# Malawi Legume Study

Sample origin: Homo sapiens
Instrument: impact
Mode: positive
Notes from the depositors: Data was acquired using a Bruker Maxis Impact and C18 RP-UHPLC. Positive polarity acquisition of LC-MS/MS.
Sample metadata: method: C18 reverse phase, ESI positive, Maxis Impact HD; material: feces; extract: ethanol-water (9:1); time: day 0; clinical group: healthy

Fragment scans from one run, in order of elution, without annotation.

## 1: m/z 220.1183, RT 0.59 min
(90.055 | 41) (103.079 | 7) (115.984 | 6) (117.037 | 5) (123.080 | 5) (124.079 | 3) (132.097 | 8) (141.005 | 6) (141.054 | 5) (144.007 | 8) (163.046 | 4) (163.970 | 4) (166.049 | 4) (166.087 | 4) (173.089 | 5) (173.128 | 3) (175.087 | 8) (184.093 | 6) (189.057 | 5) (191.024 | 5) (193.001 | 6) (202.109 | 15) (203.110 | 4) (204.117 | 4) (206.979 | 5) (207.058 | 6) (216.964 | 4) (220.115 | 100)

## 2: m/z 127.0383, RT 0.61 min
(84.044 | 4) (84.936 | 3) (84.960 | 27) (86.060 | 3) (99.006 | 3) (102.973 | 4) (108.041 | 4) (116.986 | 4) (127.039 | 100)

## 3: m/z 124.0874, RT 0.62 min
(84.056 | 5) (124.088 | 100)

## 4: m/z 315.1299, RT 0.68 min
(105.033 | 12) (136.988 | 5) (137.092 | 5) (149.023 | 8) (149.060 | 100) (150.035 | 6) (150.064 | 15) (201.006 | 5) (228.055 | 5) (250.941 | 5) (253.043 | 4)

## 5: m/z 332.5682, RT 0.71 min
(95.034 | 4) (97.033 | 7) (105.032 | 4) (123.056 | 36) (136.041 | 7) (136.064 | 16) (149.060 | 100) (150.068 | 6) (151.066 | 7) (172.060 | 4) (176.078 | 6) (178.071 | 6) (211.175 | 4) (212.878 | 5) (221.034 | 4) (230.024 | 4) (232.079 | 4) (232.934 | 5) (235.129 | 5) (256.170 | 5) (274.992 | 5) (307.013 | 5) (307.899 | 4) (312.901 | 5) (315.134 | 8)

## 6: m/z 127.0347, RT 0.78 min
(84.960 | 21) (102.969 | 8) (108.044 | 5) (116.975 | 4) (127.039 | 100)

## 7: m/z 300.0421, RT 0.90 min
(105.034 | 8) (116.070 | 6) (117.930 | 14) (120.966 | 8) (131.089 | 7) (135.937 | 24) (139.052 | 10) (156.110 | 7) (171.956 | 9) (183.067 | 7) (188.057 | 7) (189.935 | 7) (209.967 | 7) (213.936 | 11) (217.994 | 6) (235.974 | 8) (236.026 | 12) (254.039 | 15) (272.005 | 13) (272.048 | 100) (274.048 | 17) (277.054 | 8) (288.045 | 9) (290.056 | 46) (290.909 | 8) (294.992 | 7) (295.062 | 39) (297.025 | 6)

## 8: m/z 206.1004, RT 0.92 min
(118.064 | 18) (132.080 | 11) (144.080 | 15) (145.925 | 5) (146.059 | 30) (147.062 | 9) (159.089 | 8) (188.070 | 100) (189.074 | 14)

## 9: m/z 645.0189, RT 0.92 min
(141.058 | 66) (187.113 | 66) (196.870 | 62) (203.056 | 59) (243.034 | 59) (266.139 | 78) (297.925 | 84) (316.837 | 50) (330.894 | 62) (337.103 | 66) (338.116 | 69) (354.088 | 56) (375.114 | 100) (391.961 | 53) (406.948 | 59) (417.950 | 62) (428.951 | 75) (445.166 | 66) (461.970 | 91) (468.823 | 62) (468.894 | 62) (472.174 | 56) (496.423 | 62) (525.115 | 66) (527.096 | 78) (528.257 | 50) (568.057 | 78) (583.096 | 88)

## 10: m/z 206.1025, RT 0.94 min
(118.066 | 12) (130.068 | 4) (132.080 | 5) (143.075 | 7) (144.077 | 4) (146.060 | 27) (147.063 | 7) (159.092 | 8) (188.071 | 100) (189.074 | 12)

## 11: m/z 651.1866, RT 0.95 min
(183.042 | 6) (206.932 | 4) (268.043 | 5) (280.028 | 4) (337.058 | 9) (337.106 | 100) (338.110 | 21) (338.206 | 4) (450.082 | 11) (458.513 | 5) (484.450 | 6) (506.591 | 5) (520.016 | 5) (526.979 | 6) (537.410 | 5) (560.094 | 5)

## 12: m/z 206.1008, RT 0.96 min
(118.066 | 14) (132.080 | 11) (142.064 | 4) (144.081 | 17) (146.061 | 38) (159.092 | 13) (170.061 | 4) (188.071 | 100) (189.074 | 11)

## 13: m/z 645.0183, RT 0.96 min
(140.994 | 48) (149.057 | 62) (177.013 | 43) (186.027 | 52) (271.098 | 52) (306.857 | 45) (331.202 | 60) (337.099 | 48) (346.953 | 100) (376.921 | 45) (401.005 | 57) (441.010 | 38) (444.410 | 57) (450.272 | 38) (480.994 | 45) (485.856 | 71) (496.979 | 50) (513.910 | 40) (531.425 | 57) (542.059 | 40) (545.897 | 43) (549.689 | 40) (555.570 | 83) (562.013 | 67) (602.244 | 67) (638.614 | 43) (643.276 | 52) (645.022 | 40)

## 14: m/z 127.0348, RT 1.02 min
(84.959 | 28) (85.944 | 5) (85.964 | 4) (102.970 | 5) (103.964 | 4) (120.980 | 7) (127.038 | 100)

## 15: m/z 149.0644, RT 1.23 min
(92.962 | 14) (105.033 | 100) (106.052 | 19) (113.987 | 19) (130.091 | 22) (130.966 | 17) (141.995 | 13)

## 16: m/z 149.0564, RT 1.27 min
(78.997 | 3) (105.035 | 21) (106.036 | 6) (114.970 | 4) (122.019 | 9) (130.060 | 3) (130.081 | 3) (131.056 | 2) (131.089 | 5) (132.005 | 3) (136.034 | 6) (142.983 | 3) (149.060 | 100)

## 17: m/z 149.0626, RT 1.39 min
(97.991 | 22) (102.967 | 16) (105.034 | 100) (117.056 | 22) (121.999 | 23) (122.029 | 38) (138.041 | 22) (139.040 | 30)

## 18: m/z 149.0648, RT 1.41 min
(93.069 | 8) (97.025 | 6) (102.052 | 8) (105.032 | 22) (106.049 | 8) (118.007 | 10) (118.034 | 7) (121.952 | 7) (122.018 | 9) (123.044 | 5) (131.076 | 8) (132.097 | 7) (140.035 | 8) (149.061 | 100)

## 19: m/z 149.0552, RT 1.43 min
(105.001 | 12) (105.034 | 100) (106.038 | 11) (106.859 | 9) (126.025 | 11) (127.009 | 20) (128.021 | 10) (132.000 | 7)

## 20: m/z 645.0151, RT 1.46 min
(155.918 | 38) (197.015 | 19) (206.929 | 28) (220.075 | 28) (247.135 | 22) (275.994 | 25) (358.202 | 21) (364.990 | 20) (384.863 | 27) (434.995 | 19) (462.668 | 17) (485.101 | 34) (488.434 | 22) (491.469 | 26) (506.127 | 18) (527.146 | 27) (532.914 | 21) (533.221 | 24) (546.319 | 27) (562.977 | 24) (564.843 | 48) (571.621 | 22) (603.018 | 26) (619.008 | 33) (622.030 | 26) (623.041 | 21) (642.980 | 38) (645.011 | 100)

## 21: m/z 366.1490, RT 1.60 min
(111.053 | 97) (127.988 | 73) (135.078 | 73) (150.059 | 94) (154.942 | 73) (155.968 | 82) (162.998 | 70) (167.062 | 70) (175.962 | 70) (189.867 | 55) (228.016 | 64) (243.016 | 64) (244.962 | 52) (246.989 | 73) (271.900 | 52) (288.014 | 73) (306.082 | 52) (309.130 | 61) (319.201 | 61) (321.871 | 94) (328.252 | 100) (334.996 | 64) (337.182 | 55) (337.207 | 70) (338.211 | 73) (339.016 | 100) (343.879 | 55) (346.936 | 79)

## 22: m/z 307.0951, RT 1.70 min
(140.998 | 6) (146.063 | 100) (147.062 | 8) (161.018 | 6) (174.056 | 30) (192.064 | 13) (196.944 | 7) (199.976 | 5) (211.014 | 8) (218.120 | 5) (231.971 | 6) (246.996 | 8) (261.039 | 6) (261.083 | 5) (262.093 | 5) (271.027 | 5) (283.069 | 9) (287.173 | 7) (289.084 | 7) (289.940 | 7) (292.894 | 5) (301.047 | 13) (305.156 | 15) (305.190 | 10) (307.095 | 28)

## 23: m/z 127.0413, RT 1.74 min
(84.959 | 16) (85.943 | 4) (85.966 | 3) (99.031 | 3) (104.011 | 4) (104.969 | 4) (115.032 | 3) (120.989 | 7) (127.039 | 100)

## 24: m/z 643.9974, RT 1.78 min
(214.058 | 85) (219.940 | 59) (276.983 | 77) (287.014 | 69) (307.894 | 49) (329.073 | 62) (348.918 | 44) (371.196 | 49) (374.996 | 54) (428.927 | 46) (450.920 | 44) (457.432 | 64) (466.060 | 62) (486.996 | 100) (491.034 | 54) (491.902 | 82) (496.439 | 72) (510.876 | 49) (527.446 | 51) (530.608 | 59) (544.841 | 49) (555.079 | 46) (557.860 | 85) (570.980 | 54) (574.628 | 64) (602.024 | 62) (612.926 | 54) (641.012 | 54)

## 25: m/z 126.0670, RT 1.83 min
(84.960 | 100) (115.034 | 17) (120.980 | 23) (126.065 | 13)

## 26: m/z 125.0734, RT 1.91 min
(81.039 | 7) (83.975 | 4) (84.960 | 100) (102.966 | 7) (103.959 | 6) (112.040 | 5) (120.994 | 7) (125.071 | 21)

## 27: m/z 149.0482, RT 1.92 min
(88.015 | 17) (88.075 | 25) (95.051 | 25) (105.034 | 100) (122.019 | 30) (132.001 | 18)

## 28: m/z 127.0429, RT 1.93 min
(82.064 | 14) (84.869 | 14) (84.958 | 100) (99.002 | 10) (99.057 | 15)

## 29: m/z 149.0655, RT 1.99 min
(80.986 | 23) (105.033 | 100) (106.009 | 28) (109.027 | 28) (125.963 | 22) (128.023 | 22) (131.994 | 18) (132.042 | 22) (133.021 | 28) (133.973 | 25)

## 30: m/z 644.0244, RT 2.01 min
(214.879 | 48) (245.144 | 65) (272.923 | 75) (274.039 | 50) (285.054 | 48) (315.861 | 53) (318.938 | 65) (334.164 | 50) (338.197 | 53) (371.978 | 63) (381.045 | 63) (384.653 | 73) (391.041 | 68) (393.965 | 75) (427.370 | 85) (427.402 | 68) (430.889 | 53) (431.077 | 63) (470.858 | 53) (559.086 | 57) (570.812 | 63) (573.001 | 50) (601.801 | 50) (605.133 | 100) (605.377 | 53) (612.943 | 50) (615.665 | 68) (641.003 | 65)

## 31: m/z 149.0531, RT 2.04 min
(89.016 | 57) (105.038 | 100) (106.034 | 45) (110.934 | 32) (114.092 | 53) (118.055 | 38) (122.021 | 30) (128.023 | 66) (130.008 | 89) (132.005 | 42) (139.976 | 47) (147.019 | 83)

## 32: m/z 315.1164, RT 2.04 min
(84.081 | 4) (85.062 | 4) (105.034 | 12) (110.081 | 4) (149.037 | 11) (149.060 | 100) (150.064 | 11) (160.993 | 4) (236.129 | 4) (272.163 | 6)

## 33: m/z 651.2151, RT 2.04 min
(211.030 | 5) (305.842 | 5) (337.100 | 100) (338.098 | 12) (338.120 | 12) (374.654 | 4) (426.020 | 6) (487.068 | 5) (488.242 | 6) (514.535 | 4) (524.860 | 6) (533.498 | 6) (539.014 | 4) (555.335 | 5) (574.519 | 4) (635.990 | 5)

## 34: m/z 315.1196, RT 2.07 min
(105.036 | 22) (149.060 | 100) (150.062 | 18) (151.065 | 6)

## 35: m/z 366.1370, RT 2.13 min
(83.041 | 92) (152.142 | 45) (156.003 | 82) (161.105 | 45) (195.038 | 72) (208.025 | 65) (222.044 | 42) (226.042 | 75) (228.041 | 100) (228.093 | 87) (240.923 | 42) (241.035 | 75) (250.087 | 62) (255.034 | 72) (260.111 | 50) (261.988 | 72) (272.026 | 90) (274.972 | 53) (275.148 | 57) (298.986 | 55) (299.016 | 60) (323.081 | 50) (338.165 | 50) (339.224 | 47) (348.136 | 47) (352.960 | 70) (355.225 | 53) (364.179 | 50)

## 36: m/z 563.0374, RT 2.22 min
(271.025 | 8) (273.003 | 5) (292.849 | 4) (293.015 | 100) (294.017 | 28) (295.009 | 11) (311.029 | 5) (312.031 | 6) (345.019 | 4) (396.233 | 4) (416.061 | 4) (554.942 | 5)

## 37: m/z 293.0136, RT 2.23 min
(98.098 | 7) (121.063 | 11) (123.108 | 7) (135.087 | 5) (163.029 | 7) (170.991 | 8) (175.068 | 9) (179.022 | 10) (181.130 | 7) (187.027 | 6) (189.070 | 7) (189.098 | 7) (243.013 | 6) (243.066 | 8) (250.004 | 5) (252.052 | 9) (252.923 | 7) (257.103 | 5) (275.198 | 5) (278.993 | 6) (285.780 | 8) (293.011 | 100)

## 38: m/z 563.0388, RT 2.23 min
(86.081 | 9) (108.044 | 5) (143.075 | 7) (156.013 | 15) (200.026 | 8) (210.897 | 11) (220.029 | 7) (287.141 | 6) (290.019 | 7) (290.111 | 6) (292.983 | 15) (293.013 | 100) (294.010 | 10) (311.018 | 7) (322.124 | 6) (338.102 | 6) (350.988 | 9) (358.886 | 9) (363.006 | 10) (367.402 | 6) (378.416 | 7) (407.473 | 7) (415.039 | 7) (437.967 | 8) (469.876 | 6) (505.668 | 8) (522.004 | 8) (561.248 | 7)

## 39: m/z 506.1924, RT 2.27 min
(101.070 | 8) (107.085 | 9) (116.068 | 10) (119.838 | 9) (134.059 | 10) (136.071 | 8) (146.063 | 19) (195.974 | 9) (234.007 | 8) (237.089 | 11) (269.133 | 34) (269.998 | 8) (298.107 | 18) (315.133 | 100) (316.136 | 33) (318.143 | 8) (320.090 | 8) (364.064 | 11) (376.880 | 9) (387.135 | 9) (428.290 | 9) (444.061 | 8) (461.166 | 16) (463.511 | 8) (478.153 | 9) (478.195 | 30) (489.166 | 27) (506.196 | 81)

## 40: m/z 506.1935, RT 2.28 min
(119.072 | 8) (136.083 | 7) (165.052 | 6) (170.096 | 7) (244.038 | 7) (254.120 | 28) (255.122 | 10) (257.108 | 6) (268.750 | 7) (269.128 | 40) (280.096 | 7) (286.105 | 6) (295.928 | 6) (315.135 | 100) (316.134 | 24) (317.140 | 8) (344.037 | 9) (344.998 | 7) (357.238 | 7) (368.009 | 9) (395.464 | 7) (433.177 | 10) (435.053 | 7) (461.170 | 29) (478.198 | 17) (479.199 | 7) (489.165 | 8) (506.196 | 65)

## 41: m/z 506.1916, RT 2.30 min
(136.076 | 13) (156.100 | 9) (215.034 | 8) (221.011 | 9) (252.111 | 16) (254.117 | 21) (269.126 | 13) (271.116 | 12) (294.002 | 8) (310.889 | 10) (315.094 | 10) (315.129 | 52) (316.140 | 37) (318.149 | 12) (358.823 | 9) (390.459 | 10) (403.673 | 10) (409.276 | 11) (432.197 | 11) (433.172 | 10) (446.162 | 9) (461.162 | 18) (462.171 | 9) (478.202 | 23) (479.196 | 17) (489.158 | 17) (490.182 | 12) (506.195 | 100)

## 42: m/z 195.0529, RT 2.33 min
(116.995 | 31) (129.045 | 34) (131.008 | 37) (135.044 | 100) (170.983 | 23) (176.933 | 24) (186.086 | 64) (191.105 | 23) (192.016 | 25)

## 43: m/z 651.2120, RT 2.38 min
(165.065 | 7) (204.083 | 5) (210.839 | 6) (215.097 | 6) (237.982 | 6) (301.915 | 5) (309.270 | 5) (319.055 | 7) (319.204 | 5) (333.045 | 5) (336.179 | 5) (337.001 | 6) (337.071 | 22) (337.104 | 100) (338.109 | 31) (358.694 | 10) (367.937 | 5) (445.815 | 7) (451.085 | 5) (459.055 | 7) (505.074 | 6) (520.447 | 6) (525.470 | 6) (536.115 | 5) (540.249 | 5) (541.886 | 7) (560.939 | 6) (618.032 | 5)

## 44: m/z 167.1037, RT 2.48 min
(84.961 | 100) (86.963 | 7) (102.969 | 9) (111.060 | 8) (112.855 | 5) (120.030 | 6) (121.027 | 8) (123.045 | 7) (124.085 | 10) (124.993 | 7) (125.987 | 22) (137.000 | 9) (138.996 | 8) (144.001 | 23) (145.056 | 9) (157.060 | 11) (161.997 | 8) (164.067 | 13) (167.102 | 21)

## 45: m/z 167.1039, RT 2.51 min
(78.004 | 11) (84.959 | 82) (102.967 | 11) (105.961 | 7) (106.039 | 10) (108.110 | 8) (109.061 | 6) (110.092 | 7) (120.982 | 9) (122.057 | 9) (124.087 | 24) (125.089 | 10) (125.989 | 31) (132.972 | 8) (138.993 | 6) (143.996 | 65) (148.087 | 9) (150.065 | 8) (151.011 | 6) (161.980 | 6) (162.010 | 12) (163.015 | 5) (167.106 | 100)

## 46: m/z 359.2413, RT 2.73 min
(105.033 | 7) (122.067 | 5) (129.050 | 5) (159.007 | 6) (177.009 | 6) (184.028 | 5) (186.103 | 5) (187.077 | 6) (188.082 | 7) (191.144 | 6) (220.936 | 7) (223.996 | 5) (224.068 | 6) (236.909 | 6) (242.098 | 5) (248.080 | 6) (249.009 | 5) (263.876 | 8) (276.858 | 5) (281.935 | 5) (295.153 | 5) (297.102 | 5) (322.916 | 6) (350.150 | 6) (357.095 | 7) (357.144 | 12) (357.219 | 13) (359.238 | 100)

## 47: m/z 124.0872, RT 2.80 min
(109.035 | 11) (124.086 | 100)

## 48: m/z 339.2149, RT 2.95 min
(337.104 | 100) (339.215 | 13)

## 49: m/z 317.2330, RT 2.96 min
(79.055 | 4) (91.056 | 13) (105.031 | 5) (105.070 | 5) (106.040 | 5) (111.082 | 4) (115.040 | 5) (119.059 | 5) (137.057 | 4) (147.043 | 5) (149.059 | 100) (150.060 | 19) (152.070 | 4) (159.118 | 6) (161.149 | 4) (162.139 | 4) (191.091 | 4) (201.170 | 4) (205.005 | 5) (216.099 | 5) (227.077 | 6) (227.172 | 6) (237.064 | 5) (245.164 | 4) (283.119 | 6) (286.081 | 6) (302.108 | 11) (317.232 | 5)

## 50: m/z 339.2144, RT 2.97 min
(337.104 | 100)

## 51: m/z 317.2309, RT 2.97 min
(80.056 | 5) (105.035 | 11) (112.087 | 5) (119.085 | 6) (121.102 | 5) (131.084 | 19) (133.098 | 5) (135.117 | 5) (149.059 | 100) (150.065 | 12) (159.116 | 6) (168.100 | 5) (173.139 | 6) (187.091 | 6) (189.006 | 6) (189.169 | 6) (215.121 | 7) (223.965 | 7) (227.012 | 7) (227.182 | 5) (236.986 | 7) (249.097 | 6) (266.139 | 5) (275.116 | 7) (281.211 | 8) (283.111 | 7) (301.121 | 13) (315.132 | 7)
